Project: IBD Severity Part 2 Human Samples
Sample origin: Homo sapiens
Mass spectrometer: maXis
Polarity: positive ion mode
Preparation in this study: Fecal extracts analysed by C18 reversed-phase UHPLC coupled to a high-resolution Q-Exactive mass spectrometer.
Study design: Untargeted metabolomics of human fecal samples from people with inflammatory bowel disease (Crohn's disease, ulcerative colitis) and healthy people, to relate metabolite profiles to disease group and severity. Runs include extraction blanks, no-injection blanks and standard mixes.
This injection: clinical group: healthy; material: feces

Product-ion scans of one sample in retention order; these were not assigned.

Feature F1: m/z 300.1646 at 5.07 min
79.0544 ... 16 | 93.0691 ... 11 | 103.0537 ... 9 | 107.0852 ... 7 | 112.0757 ... 6 | 115.0513 ... 7 | 120.0647 ... 5 | 120.0896 ... 5 | 121.0897 ... 11 | 129.0689 ... 7 | 131.0500 ... 18 | 133.1013 ... 5 | 138.0878 ... 5 | 141.0698 ... 100 | 142.0730 ... 10 | 149.0596 ... 5 | 169.0639 ... 66 | 170.0679 ... 6 | 173.0556 ... 5 | 180.1011 ... 7 | 186.2271 ... 5 | 188.0804 ... 6 | 197.0584 ... 12

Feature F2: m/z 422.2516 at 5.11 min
83.0860 ... 1 | 95.0846 ... 1 | 103.0531 ... 2 | 108.0800 ... 10 | 126.0914 ... 3 | 130.0646 ... 100 | 131.0685 ... 8 | 138.0899 ... 2 | 150.0921 ... 3 | 151.0948 ... 2 | 166.0855 ... 3 | 168.1014 ... 28 | 169.1030 ... 3 | 180.1026 ... 19 | 181.1031 ... 3 | 206.0508 ... 1 | 224.0588 ... 1 | 275.1740 ... 1 | 293.1876 ... 1 | 295.1421 ... 5

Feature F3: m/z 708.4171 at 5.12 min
146.0608 ... 5 | 182.0820 ... 1 | 198.1889 ... 1 | 226.1809 ... 1 | 227.1838 ... 1 | 279.1357 ... 1 | 280.1312 ... 1 | 285.1338 ... 2 | 291.1358 ... 4 | 292.1197 ... 2 | 296.1614 ... 1 | 301.1514 ... 1 | 321.1538 ... 2 | 323.1560 ... 1 | 338.1919 ... 1 | 416.2181 ... 3 | 417.2054 ... 1 | 438.2072 ... 2 | 449.1774 ... 2 | 466.2103 ... 8 | 467.2152 ... 1 | 468.2175 ... 1 | 483.2322 ... 1 | 545.3446 ... 1 | 680.4037 ... 1 | 691.3786 ... 1 | 705.3983 ... 1 | 708.4090 ... 100

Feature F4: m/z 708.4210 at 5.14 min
72.0810 ... 24 | 129.1026 ... 13 | 146.0597 ... 35 | 147.0624 ... 12 | 198.1854 ... 10 | 222.1860 ... 21 | 226.1795 ... 9 | 279.1364 ... 10 | 285.1335 ... 22 | 291.1355 ... 15 | 310.1768 ... 44 | 311.1797 ... 19 | 336.1566 ... 18 | 410.2126 ... 12 | 438.2161 ... 18 | 449.1733 ... 9 | 455.2292 ... 17 | 456.2297 ... 36 | 466.2086 ... 69 | 467.2110 ... 18 | 470.2678 ... 10 | 545.3477 ... 10 | 595.3485 ... 25 | 596.3502 ... 10 | 680.4075 ... 10 | 704.3983 ... 11 | 705.4052 ... 100 | 706.4117 ... 25

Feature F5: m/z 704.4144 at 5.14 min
72.0807 ... 9 | 84.0806 ... 10 | 129.1023 ... 22 | 146.0602 ... 46 | 147.0629 ... 10 | 149.0957 ... 6 | 222.1864 ... 22 | 223.1911 ... 6 | 250.1807 ... 16 | 273.1243 ... 8 | 274.1557 ... 31 | 285.1344 ... 6 | 290.1519 ... 11 | 293.1506 ... 6 | 310.1764 ... 100 | 311.1797 ... 15 | 336.1567 ... 29 | 337.1574 ... 9 | 395.2354 ... 21 | 396.2382 ... 8 | 410.2127 ... 8 | 438.2097 ... 8 | 455.2275 ... 78 | 456.2340 ... 25 | 457.2345 ... 7 | 466.2092 ... 19 | 595.3476 ... 8 | 702.3864 ... 12

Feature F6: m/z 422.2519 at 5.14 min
103.0520 ... 4 | 108.0811 ... 9 | 120.0812 ... 4 | 126.0889 ... 2 | 128.0698 ... 3 | 130.0649 ... 100 | 131.0693 ... 11 | 150.0948 ... 8 | 162.0980 ... 3 | 166.0855 ... 2 | 168.1019 ... 35 | 169.1059 ... 6 | 180.1018 ... 22 | 189.1672 ... 4 | 222.9050 ... 3 | 233.1612 ... 3 | 295.1440 ... 2 | 299.1404 ... 5 | 322.0404 ... 3 | 323.2882 ... 3

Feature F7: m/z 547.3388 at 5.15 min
126.0915 ... 6 | 177.0538 ... 5 | 255.1503 ... 25 | 257.1512 ... 6 | 290.0152 ... 6 | 345.1779 ... 5 | 347.6737 ... 5 | 348.9865 ... 6 | 351.0580 ... 7 | 371.1812 ... 5 | 377.2488 ... 5 | 383.1129 ... 6 | 420.2410 ... 9 | 421.2428 ... 5 | 422.2452 ... 100 | 423.2476 ... 36 | 424.2499 ... 6 | 453.9408 ... 7 | 545.3399 ... 15 | 547.3359 ... 21

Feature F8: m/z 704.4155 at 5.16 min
72.0802 ... 17 | 84.0810 ... 11 | 129.1028 ... 27 | 146.0594 ... 65 | 147.0630 ... 9 | 147.1142 ... 8 | 149.0952 ... 7 | 155.0804 ... 7 | 217.1332 ... 7 | 222.1848 ... 26 | 228.1003 ... 9 | 245.1261 ... 16 | 250.1806 ... 22 | 274.1553 ... 20 | 290.1502 ... 14 | 293.1454 ... 11 | 310.1760 ... 100 | 311.1768 ... 21 | 336.1558 ... 31 | 337.1551 ... 8 | 395.2338 ... 23 | 410.2104 ... 14 | 438.2120 ... 11 | 455.2304 ... 79 | 456.2325 ... 18 | 466.2052 ... 13 | 595.3508 ... 16 | 702.3880 ... 7

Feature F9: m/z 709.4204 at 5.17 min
70.0641 ... 7 | 120.0811 ... 12 | 146.0587 ... 10 | 198.1876 ... 7 | 226.1811 ... 6 | 292.1183 ... 12 | 292.1555 ... 7 | 310.1766 ... 9 | 311.1802 ... 8 | 337.1639 ... 15 | 345.1849 ... 7 | 417.1963 ... 14 | 438.2237 ... 7 | 449.1835 ... 6 | 456.2411 ... 8 | 457.2359 ... 10 | 466.2061 ... 20 | 467.2081 ... 11 | 470.2704 ... 26 | 471.2639 ... 10 | 483.2359 ... 7 | 595.3475 ... 83 | 596.3531 ... 21 | 680.4068 ... 8 | 705.4045 ... 9 | 706.4106 ... 24 | 707.4177 ... 7 | 709.4144 ... 100

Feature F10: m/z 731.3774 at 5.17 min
126.0941 ... 18 | 180.1047 ... 65 | 220.1746 ... 25 | 301.1482 ... 21 | 351.8717 ... 18 | 441.2475 ... 82 | 466.2093 ... 56 | 492.2458 ... 23 | 576.8492 ... 18 | 595.3481 ... 52 | 596.3430 ... 25 | 617.3347 ... 100 | 618.3369 ... 53 | 648.2549 ... 18

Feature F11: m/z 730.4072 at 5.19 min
120.0808 ... 20 | 146.0598 ... 26 | 180.0988 ... 17 | 285.1454 ... 19 | 321.1544 ... 22 | 436.2264 ... 16 | 438.2125 ... 30 | 441.2481 ... 31 | 466.2128 ... 100 | 467.2075 ... 24 | 490.1516 ... 16 | 536.7178 ... 17 | 595.3508 ... 24 | 617.3336 ... 55 | 618.3361 ... 19 | 636.8489 ... 17 | 709.3450 ... 17 | 728.3016 ... 18 | 728.3987 ... 18

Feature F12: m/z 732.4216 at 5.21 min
72.0814 ... 15 | 146.0616 ... 59 | 159.1018 ... 7 | 180.1011 ... 9 | 222.1857 ... 27 | 279.1272 ... 6 | 285.1328 ... 22 | 321.1558 ... 17 | 322.1460 ... 7 | 395.2379 ... 9 | 404.1593 ... 6 | 424.1936 ... 6 | 438.2083 ... 19 | 441.2076 ... 15 | 449.1826 ... 14 | 450.1925 ... 6 | 466.2092 ... 100 | 467.2051 ... 38 | 483.2369 ... 11 | 617.3291 ... 9 | 687.3893 ... 9 | 690.3815 ... 7 | 704.4111 ... 6 | 705.4166 ... 6 | 714.3820 ... 7 | 715.3894 ... 9 | 716.3880 ... 6 | 730.3954 ... 23

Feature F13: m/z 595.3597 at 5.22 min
72.0803 ... 18 | 120.0808 ... 8 | 123.0410 ... 7 | 151.1140 ... 9 | 164.0686 ... 20 | 165.0566 ... 10 | 166.0841 ... 5 | 180.1020 ... 100 | 181.1073 ... 12 | 182.0816 ... 60 | 224.2011 ... 39 | 225.2010 ... 5 | 252.1980 ... 23 | 301.1509 ... 8 | 303.1729 ... 15 | 343.1643 ... 10 | 344.1739 ... 16 | 345.1808 ... 25 | 346.1870 ... 8 | 415.2606 ... 12 | 469.2625 ... 7 | 470.2709 ... 56 | 471.2664 ... 10 | 472.2674 ... 7 | 595.3511 ... 44

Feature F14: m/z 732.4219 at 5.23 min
72.0825 ... 15 | 146.0604 ... 15 | 180.1050 ... 21 | 201.2108 ... 12 | 222.1812 ... 19 | 223.1866 ... 14 | 240.1109 ... 13 | 279.1307 ... 16 | 321.1635 ... 29 | 422.1924 ... 12 | 424.1779 ... 17 | 438.2161 ... 29 | 441.2109 ... 14 | 466.2098 ... 100 | 467.2145 ... 14 | 687.3916 ... 15 | 730.4040 ... 42

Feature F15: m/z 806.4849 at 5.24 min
180.1026 ... 44 | 181.1056 ... 6 | 210.1125 ... 14 | 253.0461 ... 3 | 305.1861 ... 10 | 355.2755 ... 3 | 514.2902 ... 100 | 515.2925 ... 25 | 516.3016 ... 8 | 555.0992 ... 3 | 595.2510 ... 4 | 803.4742 ... 4

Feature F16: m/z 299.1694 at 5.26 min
77.0387 ... 5 | 79.0531 ... 13 | 88.8678 ... 3 | 91.0535 ... 7 | 103.0540 ... 6 | 105.0460 ... 7 | 105.0686 ... 23 | 107.0490 ... 100 | 108.0516 ... 4 | 115.0522 ... 4 | 119.0492 ... 4 | 121.0646 ... 10 | 129.0698 ... 3 | 131.0476 ... 6 | 133.0642 ... 41 | 134.0698 ... 5 | 145.0650 ... 9 | 146.0702 ... 4 | 147.0793 ... 22 | 161.0932 ... 5 | 165.0621 ... 5 | 173.0548 ... 3 | 173.0906 ... 4 | 187.1128 ... 4 | 224.0590 ... 3

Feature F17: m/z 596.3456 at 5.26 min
72.0802 ... 13 | 136.0820 ... 3 | 168.1016 ... 3 | 180.1021 ... 100 | 181.1048 ... 9 | 182.0785 ... 4 | 224.2018 ... 15 | 225.2052 ... 5 | 263.1404 ... 5 | 272.1541 ... 3 | 296.2574 ... 4 | 299.1688 ... 4 | 300.1164 ... 3 | 301.1495 ... 12 | 303.1697 ... 25 | 304.1729 ... 4 | 305.1950 ... 4 | 343.1655 ... 5 | 344.1765 ... 7 | 345.1804 ... 21 | 346.1826 ... 7 | 415.2636 ... 8 | 468.2468 ... 7 | 469.2504 ... 3 | 470.2656 ... 20 | 471.2665 ... 8 | 543.1372 ... 3 | 596.3477 ... 8

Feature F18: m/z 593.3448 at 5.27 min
72.0807 ... 4 | 118.0604 ... 4 | 122.0578 ... 3 | 124.0727 ... 4 | 136.0736 ... 5 | 136.1114 ... 3 | 179.0922 ... 4 | 180.1023 ... 100 | 181.1035 ... 10 | 182.0821 ... 5 | 224.1988 ... 8 | 225.2020 ... 3 | 293.0943 ... 4 | 301.1520 ... 20 | 303.1703 ... 23 | 304.1737 ... 6 | 305.1823 ... 7 | 325.2348 ... 3 | 343.1658 ... 9 | 344.1706 ... 9 | 345.1833 ... 24 | 355.1197 ... 4 | 415.2589 ... 5 | 466.2296 ... 3 | 468.2471 ... 6 | 470.2644 ... 15 | 471.2743 ... 8 | 472.2741 ... 4

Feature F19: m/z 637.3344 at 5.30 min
180.1012 ... 25 | 224.0682 ... 3 | 225.0721 ... 3 | 265.1083 ... 4 | 313.1560 ... 4 | 316.1714 ... 3 | 337.1533 ... 7 | 339.1783 ... 3 | 345.1446 ... 100 | 346.1504 ... 19 | 347.1455 ... 4 | 349.1482 ... 4 | 351.2020 ... 9 | 367.1667 ... 3 | 404.2478 ... 4 | 447.1464 ... 3 | 494.2177 ... 4 | 499.2289 ... 4 | 509.2126 ... 3 | 617.2691 ... 3 | 619.3160 ... 4 | 634.2736 ... 10 | 635.2599 ... 5 | 635.2965 ... 5 | 635.3900 ... 3

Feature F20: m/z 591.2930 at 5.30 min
120.0813 ... 2 | 124.0732 ... 2 | 126.0915 ... 2 | 138.0894 ... 2 | 146.0603 ... 14 | 147.0634 ... 2 | 180.1018 ... 100 | 180.1386 ... 6 | 181.1056 ... 5 | 182.0827 ... 1 | 203.0827 ... 6 | 208.1322 ... 3 | 219.0772 ... 2 | 236.1102 ... 3 | 265.0844 ... 2 | 282.1113 ... 4 | 293.1317 ... 2 | 301.1543 ... 4 | 303.1696 ... 30 | 304.1724 ... 3 | 305.1824 ... 1 | 327.1347 ... 2 | 343.1646 ... 2 | 344.1712 ... 3 | 345.1801 ... 5 | 468.2468 ... 4 | 469.2515 ... 1 | 470.2644 ... 4

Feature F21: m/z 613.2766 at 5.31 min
120.0797 ... 10 | 146.0583 ... 5 | 148.0731 ... 5 | 177.1013 ... 4 | 180.1019 ... 24 | 202.0854 ... 36 | 221.0915 ... 11 | 281.1720 ... 6 | 289.0813 ... 4 | 303.1732 ... 5 | 313.1517 ... 100 | 314.1526 ... 13 | 315.1686 ... 35 | 316.1735 ... 6 | 325.1520 ... 53 | 326.1609 ... 3 | 327.1669 ... 17 | 349.1884 ... 4 | 367.1593 ... 6 | 419.2322 ... 5 | 450.1935 ... 16 | 492.2750 ... 13 | 493.2769 ... 5 | 494.2324 ... 4 | 508.2136 ... 6 | 585.1677 ... 3 | 585.2679 ... 5 | 594.3086 ... 4

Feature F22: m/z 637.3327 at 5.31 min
180.1004 ... 30 | 181.1055 ... 6 | 224.0678 ... 17 | 225.1329 ... 5 | 304.1749 ... 5 | 325.1605 ... 6 | 330.1157 ... 5 | 335.1322 ... 9 | 337.1502 ... 8 | 345.1447 ... 100 | 346.1508 ... 40 | 347.1355 ... 11 | 348.1326 ... 5 | 349.1521 ... 12 | 351.2030 ... 6 | 352.2045 ... 4 | 361.1428 ... 5 | 366.1468 ... 7 | 367.1472 ... 7 | 432.6847 ... 9 | 509.2116 ... 12 | 511.1913 ... 4 | 514.2239 ... 5 | 619.3021 ... 10 | 620.3102 ... 5 | 634.2953 ... 12 | 635.3036 ... 5 | 637.3285 ... 5

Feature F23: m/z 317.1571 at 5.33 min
109.1017 ... 2 | 120.0795 ... 3 | 121.0867 ... 4 | 124.0741 ... 7 | 126.0904 ... 2 | 136.1133 ... 2 | 138.0900 ... 7 | 162.0916 ... 2 | 179.0935 ... 2 | 180.0741 ... 2 | 180.1013 ... 100 | 181.1041 ... 7 | 196.0632 ... 2 | 204.0338 ... 10 | 205.0334 ... 5 | 206.0466 ... 14 | 207.0494 ... 2 | 208.0541 ... 2 | 218.0757 ... 2 | 222.0418 ... 7 | 224.0587 ... 15 | 225.0654 ... 2 | 240.0564 ... 13 | 242.0688 ... 14 | 258.0632 ... 5 | 301.1396 ... 2 | 303.1227 ... 1 | 303.1716 ... 1

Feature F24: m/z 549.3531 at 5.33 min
83.0851 ... 1 | 120.0820 ... 2 | 121.0885 ... 2 | 124.0752 ... 3 | 126.0905 ... 2 | 132.0812 ... 4 | 134.0955 ... 19 | 135.0990 ... 3 | 138.0905 ... 1 | 147.0449 ... 1 | 150.0907 ... 2 | 172.8279 ... 1 | 180.1018 ... 100 | 181.1071 ... 11 | 245.1638 ... 2 | 255.1480 ... 2 | 256.1471 ... 2 | 257.1650 ... 35 | 258.1676 ... 7 | 279.2411 ... 1 | 292.0796 ... 1 | 299.1758 ... 3 | 300.1794 ... 2 | 305.1847 ... 3 | 329.1488 ... 1 | 418.2289 ... 1 | 529.3306 ... 1 | 547.3521 ... 4

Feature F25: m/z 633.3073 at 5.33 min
180.1006 ... 14 | 303.1726 ... 6 | 329.1185 ... 27 | 330.1255 ... 8 | 331.1333 ... 23 | 345.1461 ... 28 | 347.1281 ... 55 | 348.1357 ... 18 | 349.1418 ... 36 | 350.1414 ... 10 | 359.1264 ... 5 | 365.1375 ... 100 | 366.1470 ... 14 | 367.1558 ... 43 | 368.1571 ... 18 | 377.1452 ... 7 | 385.1466 ... 11 | 401.1420 ... 8 | 452.1958 ... 6 | 454.2008 ... 41 | 455.1955 ... 11 | 472.2160 ... 9 | 508.2130 ... 47 | 509.2209 ... 22 | 510.2283 ... 29 | 511.2253 ... 6 | 589.3062 ... 6 | 631.2636 ... 6

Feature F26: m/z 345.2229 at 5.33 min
118.0643 ... 8 | 130.0670 ... 11 | 144.0414 ... 8 | 146.0596 ... 34 | 147.0553 ... 17 | 159.0668 ... 9 | 161.0718 ... 19 | 162.0556 ... 10 | 170.0612 ... 18 | 172.0439 ... 10 | 180.1026 ... 36 | 184.0750 ... 26 | 185.0736 ... 22 | 186.0801 ... 10 | 189.0325 ... 7 | 198.0884 ... 10 | 199.0841 ... 20 | 201.0669 ... 8 | 202.0849 ... 14 | 206.0462 ... 14 | 206.0667 ... 16 | 216.0651 ... 9 | 219.0744 ... 13 | 224.0593 ... 9 | 242.0688 ... 8 | 284.2007 ... 33 | 285.1966 ... 100 | 286.2036 ... 15

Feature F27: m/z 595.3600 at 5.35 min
124.0751 ... 4 | 126.0915 ... 1 | 180.1019 ... 100 | 181.1052 ... 13 | 303.1704 ... 31 | 304.1738 ... 7 | 305.1844 ... 3 | 345.1807 ... 3 | 470.2659 ... 6 | 471.2680 ... 2

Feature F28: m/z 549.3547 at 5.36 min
91.0550 ... 2 | 120.0833 ... 2 | 132.0816 ... 5 | 133.0869 ... 2 | 134.0958 ... 10 | 135.0987 ... 1 | 138.0918 ... 2 | 180.1015 ... 100 | 181.1051 ... 11 | 182.1069 ... 3 | 243.1435 ... 2 | 255.1479 ... 26 | 256.1514 ... 7 | 257.1634 ... 10 | 258.1685 ... 1 | 273.1577 ... 1 | 299.1754 ... 3 | 303.1643 ... 1 | 305.1885 ... 1 | 424.2589 ... 7 | 425.2615 ... 2 | 431.2435 ... 2 | 437.2693 ... 3 | 449.2573 ... 3 | 467.2699 ... 2 | 471.1302 ... 1 | 547.3041 ... 1 | 547.3550 ... 2

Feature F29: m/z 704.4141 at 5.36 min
72.0810 ... 16 | 84.0807 ... 10 | 129.1018 ... 25 | 146.0592 ... 53 | 155.0806 ... 7 | 182.0837 ... 6 | 224.2015 ... 23 | 228.1001 ... 5 | 245.1291 ... 13 | 252.1959 ... 17 | 273.1248 ... 5 | 274.1544 ... 20 | 290.1548 ... 10 | 292.1620 ... 5 | 293.1568 ... 6 | 310.1757 ... 90 | 311.1788 ... 16 | 319.1268 ... 9 | 336.1562 ... 36 | 337.1577 ... 6 | 397.2487 ... 44 | 398.2072 ... 5 | 398.2488 ... 7 | 410.2059 ... 12 | 438.2114 ... 5 | 455.2292 ... 100 | 456.2312 ... 15 | 688.4045 ... 6

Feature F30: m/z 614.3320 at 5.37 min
148.0742 ... 6 | 177.1051 ... 4 | 180.1012 ... 17 | 202.0837 ... 15 | 203.0843 ... 3 | 292.1995 ... 4 | 303.1699 ... 20 | 305.1863 ... 13 | 311.1312 ... 4 | 313.1526 ... 100 | 314.1218 ... 3 | 314.1530 ... 6 | 315.1677 ... 52 | 316.1728 ... 8 | 323.1456 ... 4 | 325.1510 ... 68 | 326.1579 ... 17 | 327.1698 ... 16 | 470.2654 ... 3 | 490.2279 ... 4 | 491.2344 ... 3 | 492.2590 ... 8 | 493.2742 ... 5 | 494.2911 ... 5 | 552.3267 ... 4 | 570.2571 ... 4 | 598.3864 ... 3 | 612.1819 ... 4

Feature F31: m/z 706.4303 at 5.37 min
72.0818 ... 5 | 84.0818 ... 6 | 129.1022 ... 18 | 146.0599 ... 51 | 147.0617 ... 7 | 155.0802 ... 5 | 180.1025 ... 5 | 224.2011 ... 21 | 228.1023 ... 10 | 245.1277 ... 11 | 252.1953 ... 17 | 274.1545 ... 13 | 290.1518 ... 9 | 293.1478 ... 8 | 310.1768 ... 100 | 311.1794 ... 17 | 336.1568 ... 33 | 337.1591 ... 5 | 397.2472 ... 33 | 398.2527 ... 9 | 410.2048 ... 12 | 411.2138 ... 6 | 427.2330 ... 5 | 438.1998 ... 6 | 455.2281 ... 83 | 456.2307 ... 24 | 457.2312 ... 4 | 704.4026 ... 4

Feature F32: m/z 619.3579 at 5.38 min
148.0729 ... 10 | 180.1010 ... 17 | 181.1050 ... 3 | 202.0840 ... 49 | 203.0872 ... 6 | 283.1778 ... 1 | 313.1521 ... 8 | 314.1555 ... 2 | 315.1677 ... 100 | 316.1703 ... 18 | 317.1762 ... 2 | 325.1527 ... 5 | 326.1581 ... 2 | 327.1679 ... 29 | 328.1712 ... 8 | 349.1413 ... 2 | 367.1533 ... 2 | 393.9694 ... 2 | 413.9786 ... 1 | 455.9864 ... 2 | 475.9869 ... 1 | 477.9872 ... 4 | 494.2896 ... 2 | 510.2270 ... 4 | 540.0035 ... 13 | 541.0090 ... 2 | 558.0193 ... 4 | 617.3293 ... 4

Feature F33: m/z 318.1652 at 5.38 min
83.0863 ... 2 | 120.0794 ... 2 | 121.0885 ... 4 | 124.0752 ... 2 | 126.0914 ... 2 | 136.1092 ... 1 | 138.0902 ... 3 | 162.0910 ... 1 | 180.1019 ... 100 | 181.1051 ... 10 | 204.0320 ... 5 | 205.0340 ... 1 | 206.0496 ... 25 | 207.0504 ... 2 | 222.0428 ... 2 | 224.0594 ... 23 | 225.0619 ... 4 | 240.0536 ... 4 | 241.0529 ... 1 | 242.0696 ... 24 | 243.0746 ... 2 | 258.0670 ... 2 | 307.1435 ... 1 | 313.1213 ... 1

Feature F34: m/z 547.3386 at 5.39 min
81.0691 ... 4 | 95.0866 ... 5 | 132.0800 ... 10 | 134.0979 ... 15 | 166.0839 ... 5 | 180.0712 ... 4 | 180.1016 ... 100 | 181.1033 ... 12 | 255.1512 ... 24 | 256.1550 ... 10 | 257.1647 ... 7 | 305.1022 ... 4 | 331.1321 ... 5 | 367.1480 ... 6 | 368.1571 ... 4 | 424.2597 ... 5 | 511.2477 ... 5 | 545.3442 ... 13

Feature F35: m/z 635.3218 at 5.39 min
180.1010 ... 36 | 181.1065 ... 7 | 224.0643 ... 4 | 242.0676 ... 3 | 301.1579 ... 2 | 331.1328 ... 33 | 332.1380 ... 7 | 343.1301 ... 4 | 349.1445 ... 69 | 350.1465 ... 11 | 361.1457 ... 6 | 367.1544 ... 100 | 368.1559 ... 20 | 379.1503 ... 3 | 385.1451 ... 15 | 386.1557 ... 3 | 403.1510 ... 5 | 456.2170 ... 45 | 457.2158 ... 11 | 458.2152 ... 2 | 475.2259 ... 2 | 508.2177 ... 2 | 510.2267 ... 43 | 511.2339 ... 16 | 512.2298 ... 4 | 548.1778 ... 2 | 633.3015 ... 4 | 635.3163 ... 28

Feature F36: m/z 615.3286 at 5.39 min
148.0724 ... 1 | 180.1020 ... 79 | 181.1035 ... 8 | 182.1045 ... 1 | 202.0838 ... 20 | 303.1684 ... 2 | 305.1876 ... 19 | 306.1883 ... 3 | 313.1541 ... 4 | 315.1681 ... 100 | 316.1718 ... 8 | 325.1529 ... 6 | 327.1687 ... 51 | 328.1716 ... 4 | 349.1431 ... 2 | 367.1544 ... 3 | 456.2177 ... 5 | 510.2274 ... 12 | 511.2292 ... 3 | 512.2331 ... 1 | 597.3633 ... 2

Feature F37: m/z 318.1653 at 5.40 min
83.0842 ... 1 | 108.0815 ... 2 | 120.0793 ... 1 | 121.0874 ... 4 | 126.0924 ... 2 | 137.0594 ... 4 | 138.0919 ... 3 | 180.1020 ... 100 | 181.1049 ... 10 | 182.1077 ... 2 | 198.0797 ... 1 | 206.0481 ... 33 | 207.0531 ... 3 | 210.0419 ... 1 | 222.0453 ... 2 | 224.0596 ... 29 | 225.0623 ... 2 | 240.0567 ... 1 | 242.0692 ... 23 | 243.0738 ... 2 | 254.0675 ... 2 | 258.0681 ... 2

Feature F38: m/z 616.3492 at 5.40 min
148.0734 ... 1 | 180.1019 ... 46 | 181.1056 ... 6 | 202.0839 ... 18 | 203.0874 ... 2 | 305.1859 ... 17 | 306.1885 ... 3 | 313.1545 ... 3 | 315.1682 ... 100 | 316.1714 ... 13 | 325.1474 ... 2 | 327.1679 ... 46 | 328.1706 ... 7 | 331.1314 ... 1 | 367.1558 ... 1 | 456.2178 ... 2 | 510.2292 ... 9 | 511.2370 ... 3 | 597.3713 ... 2

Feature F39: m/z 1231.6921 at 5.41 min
510.2251 ... 17 | 597.3586 ... 10 | 618.3429 ... 9 | 619.3448 ... 100 | 620.3334 ... 15 | 633.3134 ... 10 | 635.3159 ... 57 | 636.3272 ... 8 | 637.3186 ... 23 | 641.3317 ... 96 | 642.3326 ... 18 | 939.5103 ... 7 | 1227.6104 ... 8 | 1229.6494 ... 23

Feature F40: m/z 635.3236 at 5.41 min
180.1013 ... 27 | 181.1058 ... 4 | 224.0597 ... 4 | 331.1332 ... 34 | 332.1340 ... 5 | 343.1323 ... 4 | 344.1392 ... 3 | 349.1445 ... 76 | 350.1464 ... 10 | 353.1332 ... 3 | 361.1445 ... 5 | 367.1546 ... 100 | 368.1558 ... 22 | 369.1590 ... 2 | 379.1559 ... 3 | 385.1455 ... 14 | 386.1448 ... 3 | 403.1534 ... 5 | 419.6824 ... 3 | 456.2167 ... 38 | 457.2182 ... 12 | 466.2331 ... 5 | 467.2457 ... 2 | 474.2189 ... 4 | 508.2218 ... 2 | 510.2281 ... 48 | 511.2299 ... 18 | 512.2453 ... 3

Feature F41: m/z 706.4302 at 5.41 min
72.0800 ... 4 | 84.0804 ... 4 | 129.1032 ... 8 | 146.0597 ... 17 | 166.0865 ... 4 | 180.1034 ... 7 | 224.2020 ... 5 | 228.1044 ... 3 | 252.1947 ... 4 | 274.1572 ... 5 | 290.1479 ... 4 | 291.1437 ... 3 | 310.1739 ... 32 | 311.1837 ... 7 | 336.1566 ... 12 | 367.1576 ... 3 | 397.2500 ... 18 | 406.1923 ... 3 | 427.2283 ... 4 | 435.1029 ... 3 | 446.6937 ... 3 | 455.2335 ... 41 | 456.2313 ... 13 | 502.2100 ... 3 | 635.3096 ... 5 | 703.4283 ... 4 | 704.4066 ... 4 | 706.4213 ... 100

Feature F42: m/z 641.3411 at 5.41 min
126.0900 ... 5 | 168.0987 ... 5 | 180.1026 ... 37 | 181.1092 ... 5 | 212.0643 ... 11 | 224.0648 ... 88 | 225.0691 ... 10 | 315.1678 ... 21 | 316.1664 ... 7 | 337.1508 ... 100 | 338.1530 ... 26 | 349.1504 ... 28 | 350.1543 ... 7 | 353.1339 ... 11 | 355.1600 ... 14 | 356.1545 ... 6 | 367.1517 ... 9 | 371.1506 ... 7 | 420.1842 ... 6 | 460.2047 ... 6 | 496.2433 ... 20 | 514.2527 ... 25 | 515.2611 ... 8 | 517.2479 ... 7 | 621.3214 ... 61 | 622.3306 ... 24 | 623.3205 ... 5 | 635.3154 ... 6

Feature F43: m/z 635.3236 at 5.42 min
180.1032 ... 12 | 224.0615 ... 3 | 236.0593 ... 3 | 331.1331 ... 30 | 332.1379 ... 6 | 349.1441 ... 67 | 350.1468 ... 13 | 361.1452 ... 3 | 367.1541 ... 100 | 368.1600 ... 16 | 369.1533 ... 3 | 379.1541 ... 4 | 385.1428 ... 15 | 386.1465 ... 3 | 403.1539 ... 3 | 454.2023 ... 3 | 456.2167 ... 45 | 457.2223 ... 13 | 458.2244 ... 3 | 466.2396 ... 4 | 474.2249 ... 3 | 492.2095 ... 4 | 510.2266 ... 60 | 511.2292 ... 17 | 512.2405 ... 3 | 514.2922 ... 2 | 593.2878 ... 2 | 633.2673 ... 2

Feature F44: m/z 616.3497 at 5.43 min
148.0741 ... 2 | 180.1024 ... 27 | 181.1036 ... 4 | 202.0837 ... 21 | 203.0831 ... 2 | 305.1862 ... 10 | 306.1972 ... 1 | 313.1527 ... 3 | 315.1675 ... 100 | 316.1703 ... 14 | 327.1677 ... 46 | 328.1734 ... 6 | 329.2117 ... 1 | 349.1402 ... 1 | 367.1514 ... 2 | 456.2143 ... 2 | 457.2156 ... 1 | 510.2285 ... 6 | 511.2351 ... 2 | 573.3090 ... 1 | 609.3326 ... 1

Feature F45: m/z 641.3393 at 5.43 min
121.0820 ... 5 | 180.1012 ... 22 | 202.0825 ... 7 | 212.0629 ... 6 | 224.0651 ... 66 | 315.1693 ... 21 | 335.1258 ... 5 | 337.1491 ... 100 | 338.1531 ... 24 | 343.1996 ... 5 | 349.1463 ... 25 | 350.1499 ... 9 | 353.1372 ... 7 | 355.1635 ... 22 | 369.1656 ... 8 | 389.1851 ... 5 | 431.2970 ... 5 | 467.3517 ... 5 | 476.2254 ... 6 | 481.2435 ... 7 | 493.0412 ... 5 | 496.2365 ... 13 | 514.2498 ... 16 | 515.2424 ... 6 | 621.3234 ... 38 | 622.3234 ... 12 | 623.3190 ... 7 | 641.3315 ... 42

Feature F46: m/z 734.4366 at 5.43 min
72.0820 ... 7 | 115.0877 ... 10 | 146.0600 ... 31 | 180.1025 ... 7 | 224.2050 ... 12 | 252.1921 ... 7 | 259.1084 ... 10 | 279.1436 ... 6 | 285.1355 ... 21 | 397.2464 ... 6 | 438.2092 ... 17 | 439.2287 ... 6 | 449.1827 ... 21 | 450.1843 ... 6 | 466.2087 ... 100 | 467.2128 ... 32 | 468.2147 ... 7 | 483.2362 ... 14 | 571.3684 ... 9 | 689.4204 ... 6 | 706.4289 ... 10 | 717.3999 ... 6 | 718.4072 ... 6 | 732.4095 ... 9

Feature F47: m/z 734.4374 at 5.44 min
72.0795 ... 10 | 146.0587 ... 23 | 147.0668 ... 7 | 224.2008 ... 24 | 252.1971 ... 13 | 279.1355 ... 13 | 285.1337 ... 14 | 305.1093 ... 8 | 321.1563 ... 31 | 397.2488 ... 13 | 421.1935 ... 8 | 424.1868 ... 14 | 438.2169 ... 21 | 439.2188 ... 10 | 449.1798 ... 23 | 466.2090 ... 100 | 467.2139 ... 44 | 483.2342 ... 6 | 484.2403 ... 11 | 571.3605 ... 9 | 689.4136 ... 7 | 692.4122 ... 7 | 706.4277 ... 8 | 717.4000 ... 9

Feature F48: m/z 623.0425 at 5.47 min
315.1655 ... 8 | 351.9585 ... 7 | 393.9711 ... 16 | 413.9764 ... 10 | 415.9724 ... 11 | 455.9844 ... 15 | 475.9944 ... 20 | 477.9872 ... 37 | 540.0057 ... 100 | 541.0115 ... 16 | 558.0170 ... 30

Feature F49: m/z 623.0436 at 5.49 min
289.9421 ... 5 | 331.9535 ... 8 | 351.9621 ... 6 | 393.9709 ... 24 | 413.9777 ... 11 | 415.9716 ... 16 | 455.9879 ... 20 | 475.9931 ... 18 | 477.9892 ... 38 | 478.9821 ... 5 | 540.0062 ... 100 | 541.0046 ... 12 | 558.0188 ... 32

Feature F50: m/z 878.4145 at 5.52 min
308.1266 ... 100 | 309.1273 ... 19 | 310.1332 ... 3 | 326.1340 ... 15 | 327.1434 ... 2 | 593.2663 ... 4

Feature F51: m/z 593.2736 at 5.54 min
81.0683 ... 4 | 126.0912 ... 4 | 146.0605 ... 4 | 180.1031 ... 24 | 295.1311 ... 7 | 299.1418 ... 4 | 307.1948 ... 5 | 308.1266 ... 100 | 309.1305 ... 20 | 310.1294 ... 5 | 326.1414 ... 14 | 327.1333 ... 4 | 344.1734 ... 7 | 365.1593 ... 4 | 466.2285 ... 7 | 470.2447 ... 4 | 590.3503 ... 4
